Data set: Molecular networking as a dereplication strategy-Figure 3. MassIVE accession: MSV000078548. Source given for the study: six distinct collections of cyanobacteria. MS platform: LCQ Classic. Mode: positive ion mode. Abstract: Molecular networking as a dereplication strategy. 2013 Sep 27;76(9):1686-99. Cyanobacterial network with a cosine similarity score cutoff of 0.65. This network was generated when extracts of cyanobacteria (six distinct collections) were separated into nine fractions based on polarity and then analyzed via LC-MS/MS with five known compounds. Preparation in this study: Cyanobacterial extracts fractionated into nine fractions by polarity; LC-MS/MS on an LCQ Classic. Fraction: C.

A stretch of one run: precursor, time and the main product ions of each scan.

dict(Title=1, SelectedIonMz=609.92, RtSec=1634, mass_to_charge=np.array([354.84, 307.69, 592.08, 321.66, 284.49, 308.83, 261.31, 370.66, 298.65, 576.58, 291.75, 268.90, 241.00, 395.71]), relInt=np.array([100, 23, 10, 6, 6, 5, 5, 5, 5, 4, 4, 3, 3, 3]))

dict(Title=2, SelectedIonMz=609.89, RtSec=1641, mass_to_charge=np.array([354.85, 307.64, 321.19, 284.58, 268.88, 372.48, 414.75, 298.86, 312.45, 305.71, 560.22, 367.79, 576.47, 291.74]), relInt=np.array([100, 23, 11, 8, 7, 5, 5, 5, 4, 4, 4, 4, 3, 3]))

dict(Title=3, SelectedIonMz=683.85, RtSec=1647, mass_to_charge=np.array([428.76, 381.34, 358.50, 354.93, 365.18, 342.48, 238.50, 444.61, 307.71, 446.62]), relInt=np.array([100, 50, 24, 14, 10, 6, 6, 3, 3, 3]))

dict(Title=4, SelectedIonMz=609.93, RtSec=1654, mass_to_charge=np.array([354.78, 307.60, 414.64, 247.14, 325.29, 441.56, 284.49, 289.83, 323.21, 418.91, 238.42, 282.42, 371.13, 522.08]), relInt=np.array([100, 24, 14, 7, 6, 6, 6, 4, 4, 3, 3, 3, 3, 3]))

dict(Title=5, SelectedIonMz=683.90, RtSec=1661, mass_to_charge=np.array([428.78, 381.34, 358.52, 365.27, 354.86, 268.72, 284.63, 298.68, 307.78, 281.38, 415.12, 238.53, 418.78, 357.87]), relInt=np.array([100, 62, 37, 21, 13, 11, 8, 6, 5, 4, 3, 3, 3, 2]))

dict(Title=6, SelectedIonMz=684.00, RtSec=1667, mass_to_charge=np.array([428.78, 381.35, 358.46, 354.88, 365.39, 284.81, 307.59, 321.53, 325.00]), relInt=np.array([100, 52, 26, 11, 8, 4, 3, 3, 3]))

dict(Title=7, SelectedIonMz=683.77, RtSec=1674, mass_to_charge=np.array([428.79, 381.43, 358.27, 354.85, 380.69, 365.33, 307.50, 546.61, 647.62, 377.41, 324.82, 478.85, 321.47, 289.50]), relInt=np.array([100, 58, 48, 16, 8, 7, 6, 5, 4, 3, 3, 2, 2, 2]))

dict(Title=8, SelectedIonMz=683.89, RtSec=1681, mass_to_charge=np.array([428.75, 381.43, 358.48, 354.82, 684.20, 365.35, 321.50, 342.03, 284.50, 380.59, 325.27, 364.60, 298.66, 382.44]), relInt=np.array([100, 84, 44, 18, 9, 9, 8, 8, 7, 7, 6, 6, 4, 4]))

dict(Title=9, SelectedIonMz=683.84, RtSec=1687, mass_to_charge=np.array([428.74, 381.50, 358.44, 354.88, 365.46, 307.60, 325.71, 321.21, 342.65, 380.89, 247.78, 579.09, 458.83, 238.68]), relInt=np.array([100, 41, 23, 13, 11, 8, 7, 6, 6, 6, 5, 3, 3, 3]))

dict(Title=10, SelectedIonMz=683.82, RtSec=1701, mass_to_charge=np.array([428.78, 381.49, 358.57, 365.11, 445.49, 354.76, 321.24, 307.67, 342.22, 379.74, 284.79, 291.83, 382.66, 488.18]), relInt=np.array([100, 39, 20, 10, 8, 6, 5, 4, 4, 3, 3, 2, 2, 2]))

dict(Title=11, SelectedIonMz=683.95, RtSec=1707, mass_to_charge=np.array([428.76, 381.42, 358.44, 354.80, 321.48, 440.27, 400.80, 365.10, 238.70, 428.05, 488.81, 284.68, 325.19, 379.87]), relInt=np.array([100, 58, 26, 10, 7, 5, 5, 4, 3, 3, 3, 3, 3, 2]))

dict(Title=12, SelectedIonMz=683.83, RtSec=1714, mass_to_charge=np.array([428.75, 381.51, 358.40, 354.86, 365.46, 247.74, 650.81, 380.48, 261.26, 341.52, 294.81, 325.17, 284.84, 342.55]), relInt=np.array([100, 84, 26, 20, 10, 9, 8, 7, 6, 5, 5, 5, 4, 4]))
